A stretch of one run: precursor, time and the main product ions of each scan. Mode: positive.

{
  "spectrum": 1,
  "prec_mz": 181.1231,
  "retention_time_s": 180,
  "peak_list": [[153.1327,100],[121.0586,30],[123.1124,28],[121.0972,26],[105.0633,26],[138.0668,23],[85.0600,22],[147.0778,22],[163.0732,20],[134.0457,20],[95.0507,18],[156.0631,18],[144.0466,18],[160.0713,17],[165.1300,17],[131.0517,16],[114.9910,15],[125.0043,15],[133.0665,15],[148.0807,15],[171.0497,15],[145.0929,14]]
}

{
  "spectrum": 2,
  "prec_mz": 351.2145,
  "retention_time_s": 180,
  "peak_list": [[349.1965,100],[200.0975,64],[351.2110,60],[269.1520,59],[271.1259,27],[172.0112,22],[115.9987,20],[123.9949,16],[95.0794,15],[235.0804,14],[163.1123,14],[237.0977,14],[249.1012,13],[199.0737,13],[86.0923,13],[237.1470,13],[226.9464,12],[291.1545,12],[171.0107,12],[263.0847,12],[95.0407,12],[99.0394,12]]
}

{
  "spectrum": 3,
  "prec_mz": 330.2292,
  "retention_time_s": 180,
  "peak_list": [[171.0114,100],[307.2112,59],[155.0162,40],[223.1168,35],[239.1122,27],[153.0005,11],[137.0043,10],[308.2140,9],[172.0113,8],[224.1199,7],[173.0110,7],[309.2078,6],[156.0170,4],[121.0111,4],[240.1131,4],[189.0208,3],[156.9945,3],[139.0158,2],[153.9992,2],[109.0929,2]]
}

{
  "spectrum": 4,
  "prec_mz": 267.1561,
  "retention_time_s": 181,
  "peak_list": [[267.1551,100],[200.0992,53],[181.0446,41],[137.0546,37],[174.9969,35],[125.0141,32],[127.0697,30],[95.0781,28],[167.0277,27],[193.0074,26],[156.9867,25],[243.1016,23],[179.0985,22],[173.0078,20],[151.1071,20],[137.0909,20],[83.0812,19],[85.0625,17],[81.0636,16],[119.0789,16],[195.0942,16],[81.0257,16]]
}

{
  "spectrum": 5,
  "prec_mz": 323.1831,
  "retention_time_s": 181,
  "peak_list": [[321.2389,100],[323.1839,93],[321.1631,65],[321.2071,28],[151.0698,21],[99.0373,21],[107.0432,20],[237.1087,18],[109.0972,18],[289.1784,17],[193.1184,16],[209.1179,16],[95.0438,15],[181.0811,15],[129.0685,14],[250.1582,14],[137.0924,14],[141.0867,13],[167.1001,13],[222.1248,13],[107.0818,13],[137.0581,12]]
}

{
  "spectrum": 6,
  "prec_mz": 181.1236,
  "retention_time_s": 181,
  "peak_list": [[163.1448,100],[153.1335,88],[97.0704,35],[163.0745,34],[178.0545,34],[123.0458,31],[147.1118,31],[163.0523,31],[164.1476,31],[126.0216,30],[83.0770,29],[134.0522,29],[156.0258,28],[168.0866,28],[137.0536,27],[168.0644,27],[120.0761,26],[165.1069,26],[95.0764,26],[97.0983,24],[153.0861,24],[100.0749,23]]
}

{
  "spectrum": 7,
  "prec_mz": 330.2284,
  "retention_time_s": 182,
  "peak_list": [[171.0115,100],[307.2115,78],[223.1169,56],[239.1134,37],[155.0153,37],[308.2141,17],[172.0122,15],[152.9987,15],[137.0026,10],[224.1166,10],[189.0221,9],[240.1131,8],[173.0069,6],[309.2132,6],[156.0131,4],[225.1163,4],[139.0208,4],[156.9937,4],[121.0060,3],[241.1133,3],[221.0983,3],[157.0119,2]]
}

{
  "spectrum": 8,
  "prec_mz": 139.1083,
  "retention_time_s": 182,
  "peak_list": [[139.1043,100],[137.0487,38],[93.0632,26],[121.0707,22],[87.0023,17],[134.0570,16],[81.0646,16],[94.9904,14],[97.0564,14],[136.1124,14],[104.0294,13],[97.0943,12],[95.0738,10],[97.0206,10],[81.0287,9],[135.0643,9],[75.0193,9],[110.0535,7],[109.0703,6],[121.9780,6]]
}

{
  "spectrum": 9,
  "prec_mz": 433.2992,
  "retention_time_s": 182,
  "peak_list": [[433.2996,100],[229.0006,40],[247.0117,40],[197.0083,35],[213.0045,29],[281.1034,26],[198.9880,24],[231.0162,23],[232.9959,22],[214.9832,14],[216.9993,13],[267.0941,13],[248.9912,12],[215.0200,10],[199.0084,9],[285.0928,8],[214.0053,6],[233.9962,6],[297.1001,6],[239.1208,5],[282.1080,5],[231.1013,5]]
}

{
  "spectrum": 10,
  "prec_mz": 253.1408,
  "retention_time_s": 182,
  "peak_list": [[253.1409,100],[81.0635,35],[95.0767,29],[137.1305,25],[125.0174,20],[179.0606,17],[235.1685,17],[85.0204,17],[154.0701,17],[113.0897,16],[139.0326,15],[153.0488,15],[168.9781,15],[167.0658,14],[163.1409,13],[211.1241,13],[221.0840,13],[237.1827,13],[251.1602,12],[109.0986,12],[121.0947,11],[171.0564,11]]
}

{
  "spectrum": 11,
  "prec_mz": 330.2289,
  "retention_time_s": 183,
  "peak_list": [[171.0106,100],[307.2116,62],[155.0152,41],[223.1180,29],[239.1132,25],[152.9998,20],[172.0114,17],[137.0040,14],[308.2129,13],[173.0083,8],[156.9948,7],[224.1190,7],[139.0195,5],[95.0791,4],[240.1070,3],[309.2057,3],[156.0172,3],[97.0580,3],[189.0234,2],[181.1211,2],[241.1215,2],[157.0222,2]]
}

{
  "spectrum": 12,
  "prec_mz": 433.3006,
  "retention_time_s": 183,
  "peak_list": [[433.2999,100],[247.0121,51],[228.9993,37],[213.0065,32],[232.9935,32],[197.0073,29],[231.0176,18],[281.1063,18],[217.0004,18],[214.9851,16],[196.9736,12],[169.0349,11],[267.0893,11],[215.0107,10],[283.0850,10],[282.1068,8],[248.9970,7],[198.9725,7],[297.0935,7],[217.9952,7],[351.1903,6],[287.1134,6]]
}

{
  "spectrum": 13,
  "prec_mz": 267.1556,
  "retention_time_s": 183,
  "peak_list": [[267.1567,100],[167.0288,98],[249.1882,50],[125.0181,45],[123.0368,41],[81.0631,41],[181.0819,40],[151.0702,36],[95.0770,31],[249.1485,31],[243.0970,30],[251.2002,29],[193.0071,28],[179.1017,27],[204.1111,27],[153.0507,26],[251.1595,25],[93.0649,25],[109.0931,21],[255.0917,20],[265.1767,19],[165.1240,19]]
}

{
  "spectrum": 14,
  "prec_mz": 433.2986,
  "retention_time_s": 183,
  "peak_list": [[433.2967,100],[213.0053,54],[228.9997,41],[214.9843,40],[247.0099,34],[267.0850,32],[197.0096,29],[232.9943,25],[194.9927,24],[231.0145,24],[216.9984,19],[281.1043,16],[198.9895,16],[248.0098,12],[198.0130,10],[122.0954,8],[351.1891,8],[232.0167,8],[169.0295,8],[210.9876,8],[180.9794,7],[196.9742,7]]
}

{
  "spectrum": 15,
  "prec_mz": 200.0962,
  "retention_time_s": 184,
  "peak_list": [[200.0997,100],[181.1555,41],[163.1459,40],[181.1181,39],[137.1276,36],[83.0774,35],[133.0000,32],[113.0915,30],[116.0011,28],[155.1033,26],[123.1146,26],[125.0074,25],[113.0554,24],[109.0947,23],[168.0696,22],[141.1239,22],[95.0419,21],[101.0106,20],[141.0506,20],[155.0737,19],[183.1677,19],[197.0970,19]]
}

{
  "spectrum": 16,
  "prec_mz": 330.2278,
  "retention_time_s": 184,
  "peak_list": [[171.0111,100],[307.2122,53],[223.1152,35],[239.1113,27],[155.0150,26],[308.2139,17],[172.0114,12],[137.0052,11],[152.9995,11],[240.1118,7],[173.0090,6],[224.1200,6],[156.9930,5],[156.0173,5],[157.0115,4],[189.0251,4],[139.0208,3],[309.2054,3],[75.0174,2],[241.1092,2]]
}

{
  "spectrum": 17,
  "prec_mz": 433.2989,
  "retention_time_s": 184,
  "peak_list": [[433.2985,100],[229.0002,35],[213.0032,35],[247.0093,33],[197.0113,28],[232.9969,25],[281.1061,23],[214.9840,20],[267.0862,19],[231.0159,15],[194.9938,12],[196.9698,12],[198.9984,12],[216.9999,9],[171.0116,9],[248.9913,8],[213.9988,8],[301.0939,7],[182.9930,7],[199.9895,7],[211.9940,6],[230.9803,6]]
}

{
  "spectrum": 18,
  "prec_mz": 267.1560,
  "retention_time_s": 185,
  "peak_list": [[267.1552,100],[167.0278,75],[135.1106,35],[179.1032,34],[174.9977,28],[125.0162,28],[109.0968,27],[95.0812,26],[139.0751,24],[255.0891,23],[123.0746,22],[207.1381,20],[95.0427,18],[93.0637,18],[137.0560,18],[121.0599,17],[153.0486,17],[151.0705,16],[141.1213,16],[99.0722,16],[123.0370,15],[155.1022,15]]
}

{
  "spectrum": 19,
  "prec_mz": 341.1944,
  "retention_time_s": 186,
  "peak_list": [[341.1952,100],[263.1413,96],[325.2540,68],[339.1742,63],[200.0963,55],[253.1145,44],[253.1420,41],[339.2510,38],[339.2208,37],[95.0075,34],[165.0838,34],[139.0329,34],[125.0176,32],[193.1182,31],[81.0281,30],[151.0694,30],[193.0823,30],[149.0561,29],[225.0741,27],[237.1038,27],[109.0942,27],[139.0660,27]]
}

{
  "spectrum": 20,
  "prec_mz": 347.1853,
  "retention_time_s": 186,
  "peak_list": [[347.1866,100],[85.0555,61],[97.0570,41],[99.0384,32],[119.0797,28],[307.2174,27],[99.0743,27],[83.0401,26],[329.2464,25],[181.0930,24],[95.0724,22],[159.1197,22],[293.2052,22],[149.0600,21],[145.1042,20],[155.0678,20],[203.1101,20],[166.0851,18],[345.2804,17],[105.0634,17],[137.0891,17],[137.0574,16]]
}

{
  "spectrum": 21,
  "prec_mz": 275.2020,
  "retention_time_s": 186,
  "peak_list": [[105.0684,100],[239.1657,100],[109.0952,98],[169.0721,94],[93.0620,90],[137.0549,90],[273.1028,90],[76.9948,87],[241.1636,87],[107.0453,83],[79.0440,81],[111.0767,69],[175.1096,67],[173.0771,65],[97.0555,63],[123.1115,63],[136.0352,63],[219.1717,63],[183.0918,62],[81.0260,60],[132.0380,60],[209.0280,60]]
}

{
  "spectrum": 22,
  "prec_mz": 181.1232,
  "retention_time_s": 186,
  "peak_list": [[153.1350,100],[160.0701,81],[163.1460,64],[95.0438,57],[169.0764,52],[163.1074,36],[81.0257,34],[178.0508,34],[135.0779,32],[139.0746,32],[133.0690,31],[138.0591,29],[177.0504,29],[177.0037,27],[171.0671,26],[164.1761,25],[166.0692,25],[159.0774,24],[133.0010,24],[124.0006,23],[177.9748,23],[97.0581,22]]
}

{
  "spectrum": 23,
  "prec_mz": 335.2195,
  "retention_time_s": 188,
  "peak_list": [[335.2197,100],[333.2048,28],[125.0135,7],[181.0820,6],[208.9342,5],[109.0605,5],[221.1110,5],[83.0434,4],[193.0758,4],[249.1444,4],[137.0564,4],[191.1074,4],[265.2271,4],[291.1877,4],[139.0306,4],[143.0629,4],[155.0534,4],[272.1475,4],[311.6927,4],[237.1049,3],[165.0456,3],[237.0772,3]]
}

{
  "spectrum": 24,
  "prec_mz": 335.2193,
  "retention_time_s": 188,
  "peak_list": [[335.2178,100],[333.2049,26],[137.0527,6],[315.2358,6],[193.0821,5],[123.1154,4],[125.0158,4],[93.0645,4],[139.1078,4],[223.0537,4],[85.0201,3],[242.1378,3],[249.1850,3],[179.0614,3],[139.0320,3],[291.1841,3],[163.1459,3],[207.1015,3],[181.0824,3],[153.0505,3],[201.0082,3],[249.1378,3]]
}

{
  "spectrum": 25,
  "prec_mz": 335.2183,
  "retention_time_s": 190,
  "peak_list": [[335.2191,100],[333.2032,29],[319.2196,9],[315.2404,7],[167.0640,6],[179.0708,6],[83.0793,5],[136.0830,5],[249.1768,5],[239.0720,4],[133.0616,4],[125.0171,4],[123.0363,4],[263.2068,4],[85.0584,4],[170.0803,3],[333.1568,3],[153.0563,3],[279.1177,3],[87.0375,3],[276.1660,3],[76.9958,3]]
}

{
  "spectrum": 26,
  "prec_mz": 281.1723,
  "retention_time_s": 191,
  "peak_list": [[281.1733,100],[137.0542,65],[95.0783,62],[181.0493,57],[99.0359,57],[279.1859,50],[97.0940,46],[125.0145,33],[113.0915,31],[125.1015,31],[247.1658,30],[83.0441,30],[123.0709,30],[193.1144,28],[109.0953,28],[93.0643,27],[165.1635,25],[81.0623,24],[99.0759,24],[95.0438,23],[207.1272,23],[137.0971,22]]
}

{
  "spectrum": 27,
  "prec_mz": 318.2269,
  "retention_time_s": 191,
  "peak_list": [[81.0618,100],[145.1002,86],[137.0570,77],[85.0217,60],[161.0941,60],[265.1761,60],[95.0752,59],[281.2465,59],[141.0852,54],[75.0169,52],[79.0465,50],[135.1111,50],[149.1285,50],[303.1732,50],[233.1350,48],[107.0449,46],[127.1107,46],[149.0918,44],[189.0401,44],[211.1021,43],[265.1975,43],[131.0618,42]]
}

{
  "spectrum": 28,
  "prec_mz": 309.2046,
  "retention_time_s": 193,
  "peak_list": [[307.1927,100],[309.2009,71],[223.1175,65],[171.0083,59],[275.2000,49],[293.2110,34],[239.1114,27],[291.1952,26],[93.0618,23],[141.0495,23],[181.0463,23],[155.0171,21],[137.0883,21],[179.1405,20],[137.0554,20],[127.0725,20],[113.0525,18],[125.0146,18],[221.1142,17],[153.0014,17],[172.0092,17],[173.0064,16]]
}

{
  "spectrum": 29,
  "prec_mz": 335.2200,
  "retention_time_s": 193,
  "peak_list": [[335.2169,100],[333.2043,26],[125.0149,11],[193.1170,10],[249.1790,7],[333.1628,7],[165.0452,5],[107.0813,5],[113.0577,5],[197.0745,4],[209.0696,4],[81.0245,4],[111.0368,4],[251.0972,4],[186.1082,4],[153.0986,4],[317.1987,4],[119.0819,3],[153.0450,3],[319.0706,3],[95.0424,3],[245.0963,3]]
}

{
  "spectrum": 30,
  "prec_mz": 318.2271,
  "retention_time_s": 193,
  "peak_list": [[107.0445,100],[81.0257,75],[97.0937,61],[219.0583,57],[234.1284,57],[137.0934,56],[109.0578,51],[237.0658,50],[137.0603,48],[228.9984,46],[85.0588,45],[209.1000,44],[301.2795,44],[155.0677,43],[221.2288,43],[145.0594,40],[187.1074,40],[246.1084,40],[239.1208,39],[85.0216,38],[235.1615,38],[79.0484,37]]
}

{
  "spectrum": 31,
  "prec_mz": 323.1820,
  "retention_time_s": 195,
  "peak_list": [[323.1853,100],[321.2403,93],[249.1480,51],[321.2047,37],[121.0593,32],[99.0358,25],[235.1228,25],[305.1733,24],[151.0709,22],[153.0504,22],[165.0853,21],[251.1242,19],[238.1177,18],[308.1916,18],[181.0815,17],[81.0615,17],[173.0596,15],[179.1038,15],[223.0910,15],[95.0434,15],[137.0570,15],[263.1245,14]]
}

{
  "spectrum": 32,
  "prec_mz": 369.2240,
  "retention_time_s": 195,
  "peak_list": [[367.2083,100],[369.2189,96],[139.0326,48],[179.1033,44],[239.0880,40],[265.1050,40],[253.0952,39],[125.0141,38],[237.1434,35],[169.0450,30],[163.0718,29],[227.0883,29],[235.1303,28],[237.1044,27],[251.0859,26],[226.0800,25],[207.1317,24],[177.1300,24],[199.0549,23],[323.1740,23],[221.1452,23],[233.0094,23]]
}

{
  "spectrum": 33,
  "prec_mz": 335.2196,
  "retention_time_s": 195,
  "peak_list": [[335.2199,100],[333.2055,28],[137.0527,9],[95.0778,8],[105.0669,5],[153.0488,5],[315.2349,5],[85.0223,4],[182.0445,4],[86.0883,4],[95.0417,4],[125.0146,4],[93.0655,3],[165.0813,3],[85.0555,3],[193.0758,3],[249.1669,3],[123.0856,3],[239.0596,3],[139.0340,3],[293.1306,3],[179.0655,3]]
}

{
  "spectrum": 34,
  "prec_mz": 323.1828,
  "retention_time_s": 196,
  "peak_list": [[321.2410,100],[323.1838,76],[249.1484,51],[141.0492,29],[136.0413,28],[95.0796,26],[209.0798,24],[321.2066,24],[175.1200,23],[307.1817,23],[93.0653,22],[167.0298,21],[237.1499,21],[235.1273,21],[193.0824,20],[195.0614,20],[163.1074,19],[305.1765,18],[125.0188,17],[181.0400,17],[229.0387,17],[321.1705,16]]
}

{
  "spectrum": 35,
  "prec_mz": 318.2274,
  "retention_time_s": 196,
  "peak_list": [[85.0221,100],[81.0626,74],[147.1149,58],[237.1442,46],[226.1524,43],[270.1761,40],[201.0948,37],[130.0451,36],[204.9614,35],[129.0508,34],[192.0851,34],[246.1370,33],[93.0677,31],[153.0844,31],[225.1059,31],[91.0487,30],[198.0758,30],[133.0620,29],[81.0253,28],[148.0612,28],[155.0787,28],[157.1332,28]]
}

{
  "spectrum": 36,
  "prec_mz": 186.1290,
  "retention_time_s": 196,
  "peak_list": [[181.1238,100],[163.1117,86],[145.1021,23],[107.0451,11],[186.1284,10],[182.1264,9],[79.0144,9],[127.0895,8],[75.0182,7],[97.0569,6],[93.0315,6],[167.1409,6],[149.1259,6],[95.0116,6],[86.0894,4],[165.1189,4],[164.1175,4],[79.0472,4],[97.0941,3],[83.0730,3],[111.0752,3],[167.0658,3]]
}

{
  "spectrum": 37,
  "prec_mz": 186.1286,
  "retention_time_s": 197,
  "peak_list": [[163.1112,100],[181.1228,80],[75.0185,25],[79.0129,22],[145.0995,19],[186.1306,14],[93.0290,13],[127.0891,12],[167.1423,10],[107.0444,10],[149.1287,10],[81.0630,7],[95.0099,7],[169.1566,7],[182.1252,6],[111.0735,5],[164.1106,5],[97.0275,5],[139.0725,5],[83.0793,4],[146.1028,4],[125.0578,4]]
}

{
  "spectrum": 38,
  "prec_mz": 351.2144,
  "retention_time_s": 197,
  "peak_list": [[349.2007,100],[351.2157,99],[249.1465,37],[263.1592,21],[265.1763,19],[265.1355,10],[193.0809,10],[279.1527,9],[251.1216,9],[166.0523,8],[293.1727,8],[137.0524,8],[85.0585,8],[207.0938,8],[251.1603,8],[121.0555,7],[287.1118,7],[93.0666,7],[95.0779,7],[221.1055,7],[209.1183,6],[125.0146,6]]
}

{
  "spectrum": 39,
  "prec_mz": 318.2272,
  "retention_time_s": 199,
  "peak_list": [[79.0446,100],[195.1128,95],[91.0461,93],[249.1253,80],[81.0264,79],[109.0941,73],[161.0949,73],[164.0628,71],[181.1182,66],[197.9997,66],[202.0943,66],[225.1782,66],[271.1068,66],[171.0074,64],[83.0414,62],[273.1670,62],[81.0526,61],[191.0869,61],[275.1171,61],[84.0666,57],[158.0550,57],[226.2132,57]]
}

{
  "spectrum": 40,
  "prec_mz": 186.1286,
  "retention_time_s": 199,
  "peak_list": [[181.1228,100],[163.1115,100],[79.0141,20],[145.1015,18],[164.1150,14],[186.1276,12],[93.0307,12],[149.1289,10],[182.1280,8],[95.0800,7],[76.9982,7],[107.0464,7],[95.0111,7],[127.0887,6],[169.1571,6],[167.1416,4],[111.0737,4],[150.1310,4],[83.0753,4],[75.0183,4],[97.0252,3],[81.0628,3]]
}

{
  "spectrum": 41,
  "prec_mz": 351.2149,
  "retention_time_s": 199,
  "peak_list": [[349.2006,100],[351.2137,91],[263.1634,43],[249.1430,24],[265.1746,24],[333.2047,21],[237.1057,21],[181.0790,16],[279.1535,16],[125.0158,13],[207.1379,13],[179.0936,11],[195.0519,11],[235.0855,11],[221.1531,11],[196.0698,10],[251.1245,10],[167.0636,10],[194.0875,9],[293.1695,9],[168.0715,9],[181.0418,9]]
}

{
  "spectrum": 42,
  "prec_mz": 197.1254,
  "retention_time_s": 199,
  "peak_list": [[197.1266,100],[93.0647,12],[154.0714,9],[169.1283,9],[124.1053,8],[109.0983,7],[161.1281,7],[139.1056,6],[195.1158,5],[81.0630,5],[185.0921,4],[83.0388,4],[99.0378,4],[179.1366,4],[191.0936,4],[85.0621,4],[111.1393,4],[94.0660,3],[147.0639,3],[176.0857,3],[112.0235,3],[109.0574,3]]
}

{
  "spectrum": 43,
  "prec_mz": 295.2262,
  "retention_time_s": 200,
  "peak_list": [[279.2324,100],[277.2198,81],[293.2102,70],[295.2218,68],[293.1770,62],[99.0368,51],[81.0627,45],[95.0433,43],[109.0961,40],[127.0698,35],[107.0796,31],[181.0430,30],[119.0846,28],[95.0793,28],[141.0874,27],[99.0749,27],[221.1907,26],[125.0147,25],[219.1754,25],[83.0790,24],[127.1059,23],[253.2228,23]]
}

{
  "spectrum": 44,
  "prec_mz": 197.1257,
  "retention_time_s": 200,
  "peak_list": [[197.1262,100],[154.0690,8],[81.0603,8],[83.0798,7],[99.0390,6],[194.0997,6],[93.0626,6],[95.0816,5],[125.0674,4],[119.0828,4],[174.0645,4],[85.0177,4],[163.0270,4],[125.1182,4],[148.9915,4],[85.1067,3],[124.0397,3],[170.1286,3],[156.9860,3],[109.0570,3],[136.1166,3],[185.0971,3]]
}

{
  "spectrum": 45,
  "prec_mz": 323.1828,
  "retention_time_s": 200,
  "peak_list": [[321.2406,100],[321.2066,58],[181.0407,32],[209.0771,27],[85.0580,23],[83.0411,21],[289.1743,20],[219.0909,19],[93.9953,18],[81.0651,18],[167.0679,17],[235.1251,17],[169.1189,17],[305.1748,17],[211.0835,16],[299.1154,16],[179.0582,15],[125.0189,14],[191.0343,14],[250.0372,14],[293.1163,14],[199.0955,13]]
}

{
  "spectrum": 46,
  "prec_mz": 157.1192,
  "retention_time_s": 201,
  "peak_list": [[139.1063,100],[114.0464,54],[125.0017,52],[130.0634,48],[79.0426,43],[97.0952,37],[120.0209,33],[83.0766,31],[96.0455,31],[97.0550,31],[118.9959,31],[151.0130,27],[85.0927,16]]
}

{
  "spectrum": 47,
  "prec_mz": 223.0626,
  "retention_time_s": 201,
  "peak_list": [[200.0968,100],[223.0631,84],[209.0044,42],[207.1385,38],[197.1484,35],[189.1608,34],[123.0752,30],[184.0137,30],[207.0335,30],[159.9653,29],[201.1012,28],[217.0794,27],[171.0120,26],[181.0847,26],[169.1676,24],[117.0138,24],[192.0899,24],[129.0571,23],[75.0169,22],[93.0634,22],[117.9410,22],[220.0876,22]]
}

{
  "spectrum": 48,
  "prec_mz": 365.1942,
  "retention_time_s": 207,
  "peak_list": [[365.1970,100],[81.0633,37],[237.0728,35],[279.1195,31],[179.0670,30],[277.1120,28],[277.1441,26],[239.0876,24],[207.1224,23],[305.1727,22],[101.0563,18],[125.0166,18],[265.0985,18],[121.0558,17],[235.0930,17],[83.0793,16],[93.0499,16],[107.0805,16],[230.9984,16],[123.1166,15],[151.1098,15],[169.0515,15]]
}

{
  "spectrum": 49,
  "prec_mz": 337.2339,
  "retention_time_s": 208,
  "peak_list": [[335.2187,100],[337.2377,63],[125.0169,11],[249.1812,8],[263.1621,7],[193.0881,6],[140.9564,6],[153.0474,6],[80.0172,5],[149.0554,5],[179.0633,5],[139.0311,5],[291.1982,4],[193.1178,4],[81.0606,4],[181.0833,3],[223.1243,3],[210.0915,3],[179.1016,3],[178.0588,3],[138.0569,3],[319.2309,3]]
}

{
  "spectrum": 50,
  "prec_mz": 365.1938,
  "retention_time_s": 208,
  "peak_list": [[365.1949,100],[251.0872,57],[237.0705,47],[265.1115,33],[179.0626,32],[221.1029,29],[193.0737,26],[122.0341,25],[109.0944,25],[216.1033,24],[223.0564,24],[180.0744,22],[124.1237,21],[195.0609,20],[243.1784,20],[257.1292,20],[329.1515,19],[95.0773,19],[207.0956,19],[215.9874,18],[239.0866,17],[131.9532,17]]
}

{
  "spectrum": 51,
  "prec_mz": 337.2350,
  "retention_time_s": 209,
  "peak_list": [[335.2203,100],[337.2352,43],[125.0170,10],[179.0627,7],[139.0323,7],[249.1739,5],[263.1621,5],[85.0555,5],[153.0524,5],[181.0414,4],[179.0954,4],[151.0707,4],[165.0771,4],[263.1214,4],[94.0331,3],[195.0496,3],[121.0607,3],[207.1089,3],[249.1412,3],[200.0919,3],[207.0921,3],[235.0929,3]]
}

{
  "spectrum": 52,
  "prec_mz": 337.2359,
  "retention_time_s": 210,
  "peak_list": [[335.2200,100],[337.2358,45],[125.0177,14],[249.1872,9],[137.0524,8],[139.0327,8],[93.0241,6],[207.0986,5],[193.0781,5],[263.1535,4],[209.0772,4],[223.0940,4],[277.1800,4],[167.0625,4],[249.1048,4],[235.1604,3],[249.1336,3],[219.0924,3],[179.0688,3],[181.0482,3],[179.1043,3],[315.1223,3]]
}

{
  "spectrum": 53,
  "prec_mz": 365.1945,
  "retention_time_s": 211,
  "peak_list": [[365.1936,100],[137.0530,39],[232.9940,32],[195.0596,29],[237.0766,27],[267.1580,25],[251.0883,24],[221.1092,23],[131.0828,22],[179.0659,22],[279.1174,21],[265.1461,21],[101.0456,21],[223.0580,20],[81.0635,19],[85.0571,18],[158.0572,18],[251.1415,18],[95.0800,17],[109.0960,17],[263.0853,17],[239.0837,16]]
}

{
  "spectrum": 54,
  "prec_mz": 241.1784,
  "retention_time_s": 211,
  "peak_list": [[223.1687,100],[241.1793,91],[81.0617,68],[224.1698,50],[95.0780,38],[127.1074,33],[91.0455,31],[153.0869,30],[182.1628,30],[125.0928,28],[205.2027,28],[121.0948,28],[189.1610,26],[85.0568,25],[93.0656,25],[159.0991,24],[127.0704,24],[181.1571,24],[195.1749,24],[81.0280,23],[95.0415,22],[201.1350,21]]
}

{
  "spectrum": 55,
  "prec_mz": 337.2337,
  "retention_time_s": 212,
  "peak_list": [[335.2201,100],[337.2339,70],[235.1655,10],[125.0175,9],[179.0687,8],[249.1767,7],[137.0530,6],[93.0220,6],[195.0555,6],[163.0761,6],[165.0477,6],[123.0351,5],[193.0853,5],[335.3091,5],[149.0492,4],[95.0401,4],[237.1071,4],[135.0697,4],[136.0844,4],[236.1823,4],[251.1963,4],[277.1728,4]]
}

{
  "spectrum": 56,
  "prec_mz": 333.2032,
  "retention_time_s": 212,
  "peak_list": [[333.2019,100],[83.0780,11],[296.2277,11],[201.1016,10],[105.0269,9],[291.1821,9],[83.0426,8],[97.0956,8],[299.2002,7],[109.0873,7],[137.0575,6],[162.1172,6],[171.1125,6],[111.0390,6],[131.0496,6],[139.0325,6],[157.0171,6],[192.0973,6],[157.0977,6],[280.2625,6],[169.1174,6],[185.1544,6]]
}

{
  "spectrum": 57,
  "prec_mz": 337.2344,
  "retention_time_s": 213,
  "peak_list": [[335.2185,100],[337.2344,74],[193.0799,11],[249.1808,9],[125.0154,8],[151.0709,7],[221.1120,6],[319.2152,6],[137.0510,6],[221.1493,5],[165.0477,5],[249.1452,5],[181.0439,5],[179.1105,4],[167.0631,4],[93.0243,4],[221.0777,4],[291.1905,4],[80.0151,3],[195.0623,3],[263.1150,3],[83.0385,3]]
}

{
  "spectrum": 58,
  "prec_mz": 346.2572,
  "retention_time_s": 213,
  "peak_list": [[95.0763,100],[81.0298,85],[81.0611,85],[137.0561,81],[151.1119,81],[133.0980,76],[85.0936,73],[181.1203,69],[76.9969,67],[137.0928,67],[179.1010,67],[165.0886,64],[327.2495,64],[103.0699,63],[123.0752,57],[319.1464,57],[127.0711,55],[136.0473,55],[303.1790,55],[107.0815,53],[121.0956,53],[259.0769,52]]
}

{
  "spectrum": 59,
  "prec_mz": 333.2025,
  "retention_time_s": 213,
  "peak_list": [[333.2038,100],[157.0109,6],[93.0640,6],[81.0597,6],[95.0416,5],[109.0947,5],[172.0112,4],[219.0868,4],[123.1109,4],[97.0900,4],[203.9883,4],[95.0776,4],[111.0443,4],[331.2129,3],[331.2697,3],[83.0733,3],[137.1304,3],[139.0757,3],[149.0923,3],[271.1841,3],[133.0121,3],[145.1005,3]]
}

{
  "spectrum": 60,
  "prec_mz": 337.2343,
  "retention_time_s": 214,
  "peak_list": [[335.2201,100],[337.2313,49],[125.0174,12],[179.1052,8],[137.0505,8],[207.0925,6],[249.1783,5],[153.0529,4],[265.1409,4],[139.0289,4],[319.2227,4],[85.0571,3],[209.0704,3],[237.1445,3],[291.1630,3],[221.1452,3],[277.1758,3],[95.0420,3],[223.0903,3],[223.1275,3],[235.0972,3],[193.1147,3]]
}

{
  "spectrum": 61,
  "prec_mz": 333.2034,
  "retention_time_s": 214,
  "peak_list": [[333.2036,100],[95.0763,7],[331.1946,6],[171.0135,5],[221.1902,5],[81.0263,5],[203.0558,5],[113.0533,5],[121.0974,5],[125.0541,5],[99.0372,4],[165.0857,4],[175.0225,4],[279.2263,4],[160.0636,4],[133.0965,4],[177.0665,3],[81.0620,3],[205.0964,3],[238.2214,3],[317.2111,3],[219.0503,3]]
}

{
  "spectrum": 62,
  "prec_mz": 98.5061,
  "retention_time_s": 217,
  "peak_list": [[96.0034,100],[87.0003,45],[88.0151,32],[79.0112,25],[97.0010,21],[95.0062,19]]
}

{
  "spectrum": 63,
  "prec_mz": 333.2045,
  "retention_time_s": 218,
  "peak_list": [[333.2054,100],[81.0632,7],[331.1744,6],[203.1694,5],[296.2280,5],[155.1470,4],[157.0099,4],[281.2366,4],[193.0857,4],[107.0735,4],[111.0727,3],[153.0572,3],[91.0469,3],[130.0505,3],[173.0070,3],[228.1011,3],[259.1678,3],[297.2274,3],[133.1170,3],[177.1652,3],[223.1817,3],[137.1264,3]]
}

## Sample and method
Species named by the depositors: Homo sapiens
Mass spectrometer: maXis
Setting: aerobic
Medium: tryptic soy broth
Method: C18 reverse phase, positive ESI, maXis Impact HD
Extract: SPE, 100% methanol elution
Material: culture supernatant
Project: HMP cultures full set
